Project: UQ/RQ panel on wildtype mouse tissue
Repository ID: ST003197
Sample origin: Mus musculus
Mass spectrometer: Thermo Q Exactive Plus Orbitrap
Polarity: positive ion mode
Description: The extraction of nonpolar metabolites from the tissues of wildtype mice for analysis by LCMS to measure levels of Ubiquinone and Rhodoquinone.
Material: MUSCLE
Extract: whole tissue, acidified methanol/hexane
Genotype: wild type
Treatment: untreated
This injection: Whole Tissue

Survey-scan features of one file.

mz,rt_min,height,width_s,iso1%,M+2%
672.523,7.91,2.1e4,9,-,-
798.665,7.91,1.9e4,16,-,-
969.729,7.91,1.8e4,4,-,-
792.557,7.91,1.7e4,5,-,-
629.608,7.91,1.7e4,19,-,-
904.654,7.94,1.9e4,6,-,-
813.611,7.95,3.3e4,11,-,-
947.688,7.95,2.6e4,3,-,-
788.599,7.95,2.5e4,9,50,-
888.768,7.95,2.3e4,11,-,-
963.727,7.95,2.3e4,8,-,-
880.757,7.95,1.9e4,12,-,-
830.637,7.95,1.6e4,9,-,-
701.414,7.96,4.0e4,4,-,-
847.629,7.96,2.6e4,12,-,-
644.494,7.96,2.3e4,4,-,-
961.718,7.96,2.2e4,16,-,-
786.598,7.96,1.7e4,3,-,-
817.594,7.98,1.8e4,5,-,-
814.637,8.00,2.7e4,5,-,-
785.576,8.00,2.6e4,4,-,-
651.459,8.00,1.7e4,6,-,-
727.460,8.01,2.5e4,42,-,-
635.459,8.01,2.1e4,5,-,-
853.608,8.01,2.1e4,18,-,-
800.574,8.01,1.9e4,2,-,-
797.626,8.01,1.9e4,4,-,-
793.577,8.01,1.8e4,4,-,-
660.508,8.01,1.5e4,1,-,-
758.581,8.01,1.8e4,26,-,-
702.535,8.01,1.6e4,35,-,-
879.643,8.01,3.4e4,7,57,-
945.730,8.01,2.6e4,4,-,-
766.523,8.01,2.5e4,53,-,-
614.480,8.01,1.6e4,31,-,-
839.673,8.01,3.5e4,4,-,-
707.480,8.01,1.6e4,13,-,-
672.536,8.02,2.4e4,38,-,-
946.724,8.02,1.9e4,1,-,-
836.574,8.02,1.7e4,1,-,-
705.505,8.02,1.7e4,2,-,-
795.629,8.02,1.6e4,2,-,-
611.597,8.03,3.5e4,45,-,-
872.749,8.03,3.0e4,2,-,-
861.624,8.03,2.3e4,25,-,-
942.742,8.03,2.1e4,2,-,-
747.520,8.03,2.0e4,2,-,-
902.675,8.03,1.9e4,3,-,-
769.594,8.03,1.9e4,4,-,-
855.648,8.03,3.5e4,5,-,-
649.450,8.03,2.9e4,7,-,-
811.579,8.03,2.7e4,12,-,-
843.727,8.03,2.6e4,2,-,-
952.715,8.03,2.0e4,2,-,-
930.678,8.03,1.9e4,2,-,-
954.739,8.03,1.9e4,3,-,-
771.608,8.03,1.8e4,7,-,-
699.412,8.03,1.6e4,25,-,-
916.691,8.03,3.8e4,6,-,-
953.724,8.03,3.4e4,6,58,67
855.636,8.03,3.2e4,6,-,-
947.719,8.03,2.8e4,1,-,-
813.622,8.03,2.8e4,1,-,-
644.499,8.03,2.8e4,2,-,-
675.509,8.03,2.6e4,2,-,-
820.603,8.03,2.4e4,34,-,-
655.384,8.03,2.4e4,23,-,-
957.709,8.03,2.3e4,26,-,-
952.698,8.03,2.2e4,3,-,-
950.692,8.03,2.2e4,2,-,-
827.602,8.03,2.2e4,5,-,-
648.474,8.03,2.2e4,5,-,-
789.599,8.03,2.0e4,2,-,-
788.598,8.03,2.0e4,1,-,-
774.569,8.03,2.0e4,13,-,-
798.659,8.03,1.7e4,1,-,-
877.621,8.03,1.6e4,4,-,-
622.434,8.03,1.6e4,49,-,-
686.411,8.03,4.3e4,3,-,-
928.717,8.03,3.3e4,3,-,-
757.594,8.03,2.9e4,46,-,-
965.722,8.03,2.1e4,10,-,-
815.658,8.03,2.0e4,2,-,-
821.619,8.03,1.7e4,3,-,-
792.571,8.04,1.7e4,5,-,-
784.618,8.04,1.6e4,3,-,-
800.590,8.05,1.8e4,1,-,-
810.552,8.05,1.5e4,2,-,-
967.703,8.05,2.0e4,1,-,-
786.588,8.05,1.6e4,5,-,-
701.402,8.05,4.2e4,5,-,-
872.760,8.05,2.9e4,1,41,-
926.697,8.05,2.9e4,1,-,-
787.592,8.05,2.7e4,1,-,-
856.650,8.05,2.3e4,6,-,-
845.614,8.05,2.1e4,1,-,-
771.622,8.05,1.9e4,1,-,-
853.722,8.05,1.8e4,21,-,-
879.616,8.06,3.5e4,1,-,-
797.654,8.06,2.4e4,5,-,-
969.721,8.06,1.8e4,5,-,-
902.688,8.06,1.6e4,1,-,-
705.512,8.06,1.6e4,1,-,-
949.678,8.06,3.0e4,2,-,-
944.727,8.06,2.2e4,9,-,-
879.762,8.06,1.6e4,2,73,-
671.471,8.06,2.7e4,9,-,-
605.410,8.07,3.0e4,16,-,-
901.674,8.07,2.7e4,3,-,-
774.449,8.07,1.7e4,55,-,-
855.639,8.07,4.0e4,5,62,-
932.683,8.07,3.9e4,53,-,-
879.642,8.07,3.7e4,4,-,-
967.686,8.07,2.4e4,1,-,-
788.602,8.07,2.4e4,3,-,-
774.573,8.07,2.2e4,2,-,-
783.606,8.07,2.0e4,2,-,-
803.610,8.07,2.0e4,2,-,-
666.455,8.07,1.6e4,2,-,-
877.625,8.07,1.5e4,2,-,-
951.690,8.07,4.2e4,9,-,-
686.395,8.07,3.8e4,1,-,-
759.579,8.07,2.8e4,65,-,-
732.551,8.07,2.8e4,74,-,-
837.601,8.07,2.6e4,3,-,-
847.628,8.07,2.2e4,4,-,-
693.463,8.07,2.1e4,3,-,-
793.570,8.07,2.0e4,2,-,-
701.412,8.08,4.4e4,1,-,-
928.709,8.08,3.6e4,11,-,-
785.578,8.08,3.0e4,2,-,-
945.725,8.08,2.9e4,2,-,-
947.706,8.08,2.8e4,1,-,-
675.501,8.08,2.8e4,14,-,-
888.748,8.08,2.6e4,1,-,-
950.677,8.08,2.5e4,5,-,-
629.479,8.08,2.5e4,10,-,-
930.680,8.08,2.4e4,2,-,-
693.471,8.08,2.3e4,2,-,-
796.643,8.08,2.0e4,2,-,-
635.451,8.08,1.9e4,1,-,-
769.597,8.08,1.9e4,2,-,-
755.575,8.08,1.8e4,2,-,-
812.634,8.08,1.7e4,5,-,-
800.577,8.08,1.7e4,1,-,-
844.725,8.08,1.6e4,2,-,-
926.699,8.08,3.1e4,2,-,-
947.690,8.08,2.9e4,2,-,-
639.424,8.08,2.6e4,25,-,-
783.621,8.08,2.3e4,2,-,-
861.612,8.08,2.2e4,2,-,-
902.688,8.08,2.0e4,4,-,-
771.609,8.08,1.8e4,4,-,-
949.690,8.08,3.9e4,4,-,-
954.728,8.08,2.4e4,4,-,-
944.716,8.08,2.0e4,2,-,-
853.613,8.08,1.9e4,2,-,-
672.522,8.08,1.8e4,2,-,-
798.663,8.08,1.7e4,1,-,-
766.528,8.09,2.2e4,2,-,-
644.493,8.09,2.7e4,4,-,-
853.736,8.09,1.6e4,3,76,-
820.605,8.09,2.2e4,4,-,-
952.731,8.09,2.1e4,2,-,-
726.467,8.09,1.9e4,6,-,-
948.716,8.09,1.8e4,3,-,-
675.503,8.09,2.1e4,1,-,-
660.498,8.09,1.6e4,6,-,-
797.642,8.10,2.2e4,2,-,-
810.568,8.10,1.6e4,2,-,-
635.457,8.10,2.1e4,2,-,-
672.536,8.10,2.0e4,2,-,-
666.470,8.10,1.6e4,1,-,-
904.674,8.10,1.6e4,4,-,-
888.765,8.10,2.3e4,3,-,-
880.616,8.10,2.2e4,2,-,-
838.610,8.10,1.8e4,1,-,-
836.589,8.10,1.7e4,4,-,-
851.602,8.10,1.6e4,6,-,-
947.692,8.11,2.2e4,1,-,-
675.512,8.11,2.1e4,1,-,-
825.583,8.11,1.9e4,2,-,-
661.455,8.11,1.7e4,2,-,-
830.636,8.11,1.6e4,10,-,-
811.576,8.11,2.5e4,2,-,-
648.475,8.11,2.2e4,2,-,-
747.533,8.11,2.1e4,3,-,-
788.597,8.11,2.1e4,3,71,-
796.645,8.11,1.8e4,3,-,-
689.507,8.11,1.7e4,2,-,-
797.623,8.11,2.2e4,2,-,-
758.589,8.11,2.0e4,9,-,-
761.577,8.11,1.7e4,7,-,-
633.444,8.11,1.7e4,3,-,-
820.597,8.11,1.7e4,1,-,-
874.804,8.12,2.0e4,2,-,-
948.286,8.12,1.9e4,7,82,81
644.505,8.13,2.6e4,1,-,-
774.572,8.13,2.1e4,1,-,-
835.572,8.13,3.3e4,65,-,-
942.733,8.13,2.9e4,6,-,-
605.417,8.13,2.8e4,2,-,-
645.456,8.13,2.8e4,26,-,-
963.726,8.13,2.5e4,8,-,-
827.600,8.13,2.4e4,10,-,-
861.621,8.13,2.2e4,9,-,-
786.590,8.13,1.9e4,5,-,-
691.494,8.13,1.7e4,4,-,-
792.572,8.13,1.7e4,2,-,-
945.730,8.13,3.2e4,5,-,-
673.490,8.13,3.2e4,16,-,-
890.656,8.13,2.8e4,10,-,-
872.759,8.13,2.7e4,2,-,-
967.698,8.13,2.1e4,1,-,-
930.689,8.13,2.0e4,6,-,-
849.616,8.13,1.7e4,1,-,-
793.585,8.13,1.7e4,1,-,-
823.633,8.13,1.5e4,2,-,-
874.783,8.13,1.5e4,1,-,-
649.455,8.14,3.3e4,2,-,-
802.604,8.14,2.7e4,29,-,-
753.500,8.14,2.0e4,3,-,-
954.746,8.14,2.0e4,2,-,-
955.734,8.14,2.0e4,1,-,-
957.715,8.14,1.8e4,3,-,-
853.723,8.14,1.6e4,4,84,-
966.736,8.14,1.6e4,3,-,-
941.727,8.14,4.4e4,1,-,-
845.618,8.14,3.3e4,7,-,-
879.611,8.14,3.2e4,2,-,-
916.694,8.14,3.2e4,5,-,-
605.408,8.14,2.9e4,2,-,-
785.573,8.14,2.7e4,4,-,-
644.493,8.14,2.6e4,1,-,-
901.677,8.14,2.6e4,4,-,-
639.411,8.14,2.3e4,2,-,-
800.574,8.14,2.3e4,2,-,-
789.602,8.14,2.0e4,1,-,-
707.483,8.14,1.9e4,7,-,-
750.521,8.14,1.7e4,4,-,-
973.739,8.14,1.5e4,4,69,-
788.604,8.14,2.4e4,2,-,-
705.509,8.14,1.8e4,5,-,-
751.519,8.14,1.7e4,5,-,-
793.571,8.14,2.4e4,3,-,-
821.609,8.14,2.0e4,8,-,-
797.569,8.14,1.8e4,2,-,-
666.643,8.14,1.8e4,3,-,-
702.532,8.14,1.6e4,6,-,-
929.675,8.15,4.0e4,2,-,-
649.448,8.15,2.8e4,1,-,-
645.447,8.15,2.2e4,1,-,-
605.532,8.15,2.2e4,9,-,-
748.541,8.15,1.7e4,1,-,-
686.409,8.15,4.3e4,5,-,-
776.573,8.15,2.9e4,3,-,-
815.652,8.15,2.1e4,7,-,-
964.723,8.15,1.6e4,6,-,-
970.728,8.15,1.5e4,5,-,-
769.607,8.16,2.1e4,4,-,-
872.749,8.16,3.7e4,8,-,-
787.584,8.16,3.0e4,3,-,-
644.506,8.16,2.6e4,2,-,-
814.633,8.16,2.3e4,1,-,-
655.394,8.16,1.9e4,1,-,-
900.779,8.16,1.6e4,2,-,-
927.188,8.16,3.2e4,12,90,-
702.415,8.16,2.2e4,2,-,-
727.462,8.16,1.9e4,1,-,-
965.723,8.16,1.8e4,3,-,-
703.524,8.16,1.5e4,1,-,-
656.506,8.16,1.5e4,51,-,-
811.575,8.17,2.8e4,2,-,-
688.529,8.17,2.4e4,72,-,-
660.501,8.17,1.5e4,3,-,-
888.769,8.17,2.2e4,1,-,-
635.449,8.17,1.9e4,3,-,-
961.710,8.17,1.9e4,5,-,-
929.187,8.17,2.6e4,11,60,34
967.715,8.17,1.9e4,1,-,-
737.551,8.17,1.9e4,2,-,-
874.805,8.17,1.9e4,4,-,-
800.577,8.17,1.7e4,2,-,-
812.642,8.17,1.6e4,2,-,-
943.722,8.17,3.9e4,28,-,-
903.643,8.17,3.2e4,5,-,-
626.583,8.17,2.5e4,34,-,-
880.642,8.17,2.3e4,6,-,-
954.733,8.17,2.2e4,3,-,-
774.568,8.17,2.1e4,10,-,-
864.633,8.17,2.1e4,11,-,-
707.485,8.17,1.9e4,5,-,-
833.599,8.17,1.9e4,14,59,-
838.622,8.17,1.9e4,4,-,-
836.579,8.17,1.9e4,2,-,-
605.538,8.17,1.9e4,4,-,-
733.547,8.17,1.7e4,11,-,-
762.559,8.17,1.6e4,2,-,-
643.372,8.17,1.5e4,3,-,-
903.657,8.18,3.4e4,2,44,-
797.622,8.18,2.4e4,2,-,-
955.732,8.18,2.3e4,3,-,-
963.724,8.18,2.0e4,1,-,-
631.559,8.18,2.0e4,8,-,-
855.638,8.18,3.5e4,3,72,-
811.578,8.18,2.7e4,4,-,-
970.743,8.18,1.8e4,5,-,-
706.496,8.18,1.8e4,14,-,-
973.733,8.18,1.5e4,4,-,-
902.692,8.18,2.0e4,2,-,-
967.730,8.18,1.8e4,1,-,-
753.509,8.18,1.8e4,1,-,-
755.553,8.18,1.6e4,2,-,-
704.515,8.18,1.5e4,4,-,-
785.571,8.18,3.1e4,3,-,-
649.445,8.18,2.8e4,3,-,-
644.494,8.18,2.4e4,3,-,-
671.461,8.18,2.2e4,3,-,-
648.474,8.18,2.1e4,2,-,-
950.691,8.18,1.9e4,4,-,-
611.350,8.18,1.9e4,3,-,-
672.517,8.18,1.8e4,2,-,-
795.614,8.18,1.6e4,1,-,-
945.716,8.19,3.0e4,1,-,-
659.531,8.19,2.5e4,19,-,-
796.659,8.19,1.9e4,2,-,-
614.481,8.19,1.9e4,4,-,-
761.576,8.19,1.9e4,4,-,-
674.500,8.19,1.7e4,6,-,-
843.720,8.19,2.8e4,17,-,-
639.423,8.19,2.7e4,13,45,-
879.760,8.19,2.2e4,11,61,-
600.470,8.19,2.0e4,11,-,-
839.666,8.19,3.9e4,10,-,-
947.711,8.19,2.9e4,1,-,-
890.650,8.19,2.4e4,3,-,-
783.615,8.19,2.1e4,1,-,-
969.722,8.19,2.1e4,2,-,-
971.744,8.19,2.0e4,3,73,-
900.780,8.19,1.9e4,3,-,-
853.722,8.19,1.9e4,2,-,-
809.578,8.19,1.9e4,4,-,-
609.358,8.19,1.7e4,5,-,-
748.542,8.19,1.7e4,2,-,-
853.615,8.19,1.6e4,1,-,-
773.563,8.19,3.4e4,11,-,-
638.610,8.19,2.6e4,12,-,-
803.600,8.19,2.5e4,4,55,-
954.730,8.19,2.1e4,6,-,-
902.679,8.19,2.0e4,6,-,-
716.556,8.19,1.9e4,24,-,-
821.607,8.19,1.7e4,1,-,-
666.459,8.19,1.7e4,12,-,-
792.556,8.19,1.6e4,1,-,-
701.402,8.20,3.8e4,3,38,-
797.645,8.20,2.7e4,6,-,-
672.530,8.20,2.0e4,1,-,-
880.752,8.20,1.7e4,2,-,-
879.643,8.21,4.1e4,6,-,-
686.396,8.21,3.7e4,4,-,-
776.573,8.21,2.6e4,11,-,-
747.529,8.21,2.5e4,12,-,-
675.507,8.21,2.4e4,6,-,-
648.468,8.21,1.8e4,2,-,-
771.611,8.21,1.8e4,2,-,-
618.621,8.21,1.6e4,21,-,-
686.410,8.21,4.0e4,8,-,-
773.428,8.21,4.0e4,17,-,-
929.684,8.21,3.5e4,7,-,-
951.687,8.21,3.5e4,2,-,-
928.727,8.21,3.3e4,4,-,-
605.410,8.21,3.0e4,3,-,-
813.609,8.21,2.9e4,2,-,-
944.718,8.21,2.5e4,8,-,-
645.460,8.21,2.4e4,1,-,-
827.611,8.21,2.1e4,1,-,-
804.599,8.21,1.8e4,2,-,-
824.677,8.21,1.8e4,3,-,-
853.611,8.21,1.8e4,2,75,-
758.472,8.21,1.7e4,2,-,-
789.602,8.21,1.7e4,4,-,-
800.586,8.21,1.6e4,2,-,-
623.381,8.21,1.6e4,13,-,-
750.531,8.21,1.5e4,3,-,-
968.738,8.21,1.5e4,3,-,-
737.550,8.21,1.9e4,2,-,-
965.727,8.21,1.9e4,2,-,-
810.567,8.21,1.8e4,8,-,-
723.503,8.21,1.8e4,1,-,-
906.656,8.22,4.3e4,14,-,-
872.752,8.22,3.4e4,10,-,-
903.645,8.22,2.7e4,2,-,-
603.446,8.22,1.6e4,18,-,-
916.692,8.22,3.3e4,12,-,-
953.722,8.22,3.0e4,4,-,-
758.585,8.22,1.8e4,2,-,-
948.708,8.23,1.8e4,3,-,-
785.580,8.23,3.0e4,5,-,-
827.607,8.23,2.9e4,4,-,-
944.730,8.23,2.4e4,1,-,-
